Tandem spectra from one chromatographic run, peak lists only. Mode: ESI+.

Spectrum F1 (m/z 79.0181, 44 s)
56.9653[100], 58.5050[2], 59.5215[2],
67.5102[18], 68.5266[2], 71.0294[8],
71.5300[1], 72.9372[2], 74.9756[2],
76.5154[14], 77.0086[1], 79.0177[3]

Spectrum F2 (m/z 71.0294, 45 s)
50.5163[2], 55.0184[2], 55.0547[76],
56.0499[3], 56.9653[52], 57.0578[19],
58.5051[2], 58.9983[17], 59.5216[74],
59.9991[3], 60.0219[9], 60.5203[11],
60.9580[2], 60.9958[3], 62.0242[3],
65.5215[1], 67.5102[11], 68.5267[27],
69.0271[4], 69.5255[5], 71.0294[100]

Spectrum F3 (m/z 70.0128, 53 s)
56.9653[100], 58.5050[3], 58.9983[3],
59.5215[14], 60.0218[2], 67.5102[19]

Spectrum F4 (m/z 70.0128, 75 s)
53.0027[3], 55.0184[1], 56.9653[100],
58.5050[3], 59.5216[3], 67.5102[19]

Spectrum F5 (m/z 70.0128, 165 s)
56.9653[100], 58.5051[3], 67.5102[18]

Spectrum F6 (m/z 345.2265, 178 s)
70.0654[47], 81.0701[71], 84.0809[76],
86.0964[100], 93.0698[54], 95.0854[65],
105.0700[47], 107.0856[60], 119.0854[45],
121.1015[47], 123.0806[50], 131.0858[43],
133.1013[56], 145.1015[53], 151.0755[53],
159.1170[49], 283.1734[65], 291.1948[63],
311.2042[49], 327.0971[90], 329.1780[42],
329.2163[86]

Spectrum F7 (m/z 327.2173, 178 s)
67.0546[55], 69.0702[50], 81.0700[92],
84.0808[68], 86.0965[66], 93.0699[73],
95.0855[87], 105.0700[46], 107.0855[64],
109.1012[57], 119.0857[53], 121.1012[74],
123.0805[60], 125.0962[47], 133.1014[52],
145.1013[56], 147.1170[60], 185.1199[58],
273.1846[56], 275.1998[54], 291.1949[100],
311.1020[53]

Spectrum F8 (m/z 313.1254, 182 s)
67.0546[5], 69.0702[5], 81.0699[9],
83.0856[5], 84.0809[11], 86.0964[7],
93.0698[7], 95.0854[8], 101.0597[7],
105.0700[7], 107.0854[8], 109.1011[5],
119.0856[5], 120.0808[11], 121.1013[7],
133.1028[5], 135.1168[6], 147.1170[6],
159.1169[4], 213.0731[8], 277.2159[11],
313.1248[100]

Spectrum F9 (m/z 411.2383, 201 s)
59.0496[19], 67.0545[17], 69.0701[18],
70.0654[21], 81.0699[32], 84.0808[21],
86.0963[22], 93.0699[23], 95.0854[31],
97.1021[20], 105.0702[17], 107.0855[25],
109.1013[19], 119.0858[18], 125.0962[20],
133.1030[17], 147.0444[18], 177.0549[30],
189.1120[26], 277.2161[34], 279.2317[22],
411.2354[100]

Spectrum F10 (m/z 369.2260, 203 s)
81.0700[35], 84.0809[20], 86.0964[22],
93.0700[26], 95.0493[19], 95.0855[39],
105.0710[21], 107.0854[32], 109.0651[24],
109.1013[23], 119.0856[22], 121.1013[43],
131.0856[20], 133.1012[24], 145.1012[28],
147.1169[20], 157.1011[31], 159.1170[24],
351.0869[23], 351.2333[20], 353.2475[43],
369.2311[100]

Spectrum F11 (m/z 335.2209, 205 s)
69.0702[58], 81.0700[96], 84.0809[38],
93.0699[80], 95.0500[42], 95.0855[96],
105.0699[56], 107.0855[81], 109.0648[37],
109.1013[97], 119.0856[56], 121.1013[100],
123.1171[54], 133.1015[59], 135.1185[50],
137.0966[57], 145.1012[57], 147.1188[48],
159.1166[40], 165.0911[38], 210.1122[45],
317.2160[43]

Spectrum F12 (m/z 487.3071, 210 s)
81.0700[64], 86.0974[51], 93.0700[58],
95.0855[78], 105.0699[52], 107.0855[99],
109.1025[55], 119.0857[76], 121.1014[84],
133.1014[100], 135.1171[52], 145.1013[91],
147.1170[82], 157.1013[59], 159.1189[100],
161.1324[73], 171.1168[60], 173.1325[94],
175.1481[54], 185.1328[89], 187.1484[83],
199.1486[56]

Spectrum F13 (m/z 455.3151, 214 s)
81.0700[93], 83.0493[53], 86.0965[51],
93.0699[60], 95.0855[94], 105.0699[68],
107.0855[86], 109.1013[75], 119.0855[89],
121.1012[66], 131.0857[49], 133.1013[83],
145.1012[76], 147.1172[73], 157.1012[51],
159.1168[100], 161.1325[93], 171.1167[50],
173.1326[100], 175.1483[56], 199.1483[49],
455.3168[94]

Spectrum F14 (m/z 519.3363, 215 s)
93.0700[48], 95.0855[80], 105.0699[51],
107.0856[67], 119.0857[73], 121.1012[56],
131.0856[48], 133.1030[73], 135.1172[49],
145.1012[85], 147.1172[58], 157.1011[64],
159.1167[89], 161.0962[49], 171.1167[59],
173.1325[100], 175.1483[70], 184.0734[67],
185.1353[52], 187.1484[58], 189.1275[63],
191.1431[56]

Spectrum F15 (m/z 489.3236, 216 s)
81.0700[79], 95.0855[77], 105.0700[74],
107.0856[76], 109.1014[75], 119.0855[77],
121.1013[79], 131.0873[56], 133.1014[75],
145.1011[82], 147.1169[79], 149.1324[54],
157.1009[56], 159.1169[100], 161.1324[71],
171.1191[62], 173.1325[87], 175.1483[66],
185.1326[67], 187.1481[70], 199.1483[48],
489.3224[55]

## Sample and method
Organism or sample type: Mus musculus
Mass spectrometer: Q-Exactive
Preparation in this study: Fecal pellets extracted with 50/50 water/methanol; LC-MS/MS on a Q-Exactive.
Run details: dose: 4 weeks; time: collection 1; latitude and longitude as deposited: 32.84 N, 117.26 W; medium: high-fat diet; setting: On counter; genotype: LDLR knockout; material: feces; treatment: room air control; cage: 11; extract: 50/50 water/methanol
Title: Mouse Fecal Metabolites
Keywords: Mouse, Fecal, Feces
MassIVE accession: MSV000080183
